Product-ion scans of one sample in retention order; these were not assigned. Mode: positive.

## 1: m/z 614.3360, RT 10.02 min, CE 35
strong (>30%): 265.3199 297.1671 432.3522 502.2754 534.4633 569.1058 573.1846 576.8973 585.9580 595.8467 596.6071 598.9697
medium (5-30%): 407.2600 512.0228 569.8783

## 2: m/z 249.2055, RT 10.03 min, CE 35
strong (>30%): 172.9410
medium (5-30%): 100.9867 117.0231 175.0850 203.0837 221.0462 231.1188
weak (<5%): 191.0534 193.0078 208.0188 208.8851 226.9592

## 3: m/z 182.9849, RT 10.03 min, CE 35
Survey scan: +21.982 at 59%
strong (>30%): 141.8372

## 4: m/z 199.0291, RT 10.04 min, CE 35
strong (>30%): 157.9010
medium (5-30%): 66.9957 68.9621 80.9401 83.0759 86.0689 92.9447 95.0473 96.9590 100.0599 107.0365 110.9690 114.0542 121.0325 127.9986 163.1294 181.1108
weak (<5%): 70.9877 79.0413 81.9535 83.9837 97.9513 109.0887 125.0641 135.1027 138.1696 156.1702 180.1255

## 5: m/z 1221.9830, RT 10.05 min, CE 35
strong (>30%): 990.1414 1090.0242
medium (5-30%): 646.1516 766.0661 778.1872 878.0951 890.1592 978.0988 1091.0312
weak (<5%): 744.2821 866.2534 959.2628 979.1321

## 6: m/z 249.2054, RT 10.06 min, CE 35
strong (>30%): 115.0473 173.1598
medium (5-30%): 117.0387 174.9297 193.1164 203.1312 208.0290 208.9357 230.9258
weak (<5%): 114.1563 221.0055 225.9726

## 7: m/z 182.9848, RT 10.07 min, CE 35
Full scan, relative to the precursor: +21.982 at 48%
strong (>30%): 141.9146

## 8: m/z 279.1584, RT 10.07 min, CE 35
strong (>30%): 204.8257
medium (5-30%): 148.9956 167.0871 237.9452 261.1019
weak (<5%): 243.2308

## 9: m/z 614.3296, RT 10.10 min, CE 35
strong (>30%): 428.9204 459.9472 530.0002 568.8655 572.8210 577.4081 595.8565 596.5032
medium (5-30%): 281.1279 315.9310 341.7671 531.0485 541.8499 550.9594 567.9881 585.8522 598.9681
weak (<5%): 527.0230 578.5687

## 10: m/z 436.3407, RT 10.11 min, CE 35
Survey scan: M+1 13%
strong (>30%): 391.0819
medium (5-30%): 390.4171 417.9142
weak (<5%): 149.0709 395.0287

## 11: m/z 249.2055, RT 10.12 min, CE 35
strong (>30%): 114.9428 173.1176 230.9357
medium (5-30%): 100.9547 117.0175 174.9742 193.1050 203.0769 205.1786 206.9512 208.0188 208.9149 221.0566 225.9396
weak (<5%): 133.1300 152.1592

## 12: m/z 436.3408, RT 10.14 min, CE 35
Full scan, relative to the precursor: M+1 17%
strong (>30%): 390.9908
medium (5-30%): 394.9612
weak (<5%): 149.0166 418.9921

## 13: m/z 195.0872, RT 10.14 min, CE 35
strong (>30%): 137.9897
medium (5-30%): 89.0526 133.0242 150.9219 177.0414
weak (<5%): 110.0642 154.0111

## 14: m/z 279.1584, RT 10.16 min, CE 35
strong (>30%): 149.0201 204.9137
medium (5-30%): 166.9201 237.0384 238.0316 261.0383
weak (<5%): 223.0252 235.0455 251.3118

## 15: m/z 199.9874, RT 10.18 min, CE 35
strong (>30%): 158.8584
medium (5-30%): 182.0326

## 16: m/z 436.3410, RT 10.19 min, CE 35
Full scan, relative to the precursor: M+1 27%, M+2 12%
strong (>30%): 391.0217
medium (5-30%): 279.2228 390.3603 394.7408
weak (<5%): 148.9778 261.0253 417.8905

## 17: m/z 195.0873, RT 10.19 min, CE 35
strong (>30%): 137.9859
medium (5-30%): 89.0757 132.9932 151.0948 177.0239

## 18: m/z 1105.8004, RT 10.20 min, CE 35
strong (>30%): 1105.7920

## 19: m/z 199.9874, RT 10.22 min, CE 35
strong (>30%): 158.8622
medium (5-30%): 182.0101

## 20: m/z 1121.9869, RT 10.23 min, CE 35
strong (>30%): 990.1962
medium (5-30%): 666.2256 758.2043 778.2661 878.1144 890.1843 891.2472 971.4176 991.1036
weak (<5%): 766.0061 778.9542 790.1989 969.8809

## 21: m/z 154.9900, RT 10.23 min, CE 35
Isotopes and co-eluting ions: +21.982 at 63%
strong (>30%): 113.8762

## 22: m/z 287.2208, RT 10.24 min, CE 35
strong (>30%): 124.8973 160.9614 174.9593 187.0533 198.9865 223.1844 225.0165 229.2555 230.9257 242.9904 245.9228 259.0354 263.8291 266.1119
medium (5-30%): 124.0674 151.0566 176.8514 201.1287 203.2555 203.9458 216.0325 245.2103 246.9571 258.2638 270.7010 272.1028 273.1718 278.9279

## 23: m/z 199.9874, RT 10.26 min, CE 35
strong (>30%): 158.8804
medium (5-30%): 182.0160

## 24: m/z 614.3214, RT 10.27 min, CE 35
strong (>30%): 375.3795 498.8193 569.5339 586.9199 596.8179
medium (5-30%): 355.1715 486.0718 525.0865 534.9089 540.7462 568.7349 571.0745 575.8659 586.0401 599.1255 603.9026

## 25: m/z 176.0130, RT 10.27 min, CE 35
strong (>30%): 135.0242 158.0320
medium (5-30%): 130.1219 148.0710 152.8931
weak (<5%): 131.9538 132.9249 136.9993

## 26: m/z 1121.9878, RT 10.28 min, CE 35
strong (>30%): 890.0620 990.2212
medium (5-30%): 778.0209 878.1879 879.1246 991.2290
weak (<5%): 555.0282 665.9064 667.2753 758.3356 790.3792 858.1006 891.4969

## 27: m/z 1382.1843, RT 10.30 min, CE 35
strong (>30%): 1277.1853

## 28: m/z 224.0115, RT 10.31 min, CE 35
strong (>30%): 182.9466 207.0630 208.0933
medium (5-30%): 152.0309 153.0866 165.0514 167.9226 205.1962 206.0741 209.0831 209.9913
weak (<5%): 139.8676 144.9795 154.0083 162.0837

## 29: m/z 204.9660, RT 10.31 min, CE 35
strong (>30%): 158.9430 163.1427 164.0471 177.0520 187.1115
medium (5-30%): 132.9447 149.1454 160.9552 181.8981 188.9516 190.0871 193.0202
weak (<5%): 135.0073 199.9382

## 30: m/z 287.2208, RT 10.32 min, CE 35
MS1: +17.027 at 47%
strong (>30%): 223.0062 245.8647 269.1455
medium (5-30%): 110.9297 125.0806 163.1235 175.2149 187.0224 198.9469 207.8765 211.2348 213.1147 225.0820 229.1009 240.9966 242.9311 247.2750 251.1920 259.1016 263.9570 270.0817 271.2002
weak (<5%): 105.0954 149.0951 155.9873 185.2265 227.1518 275.7204

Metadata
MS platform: LTQ-FT (Thermo Fisher Scientific)
Run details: blank injection
Title: LC-MS analysis of parsley
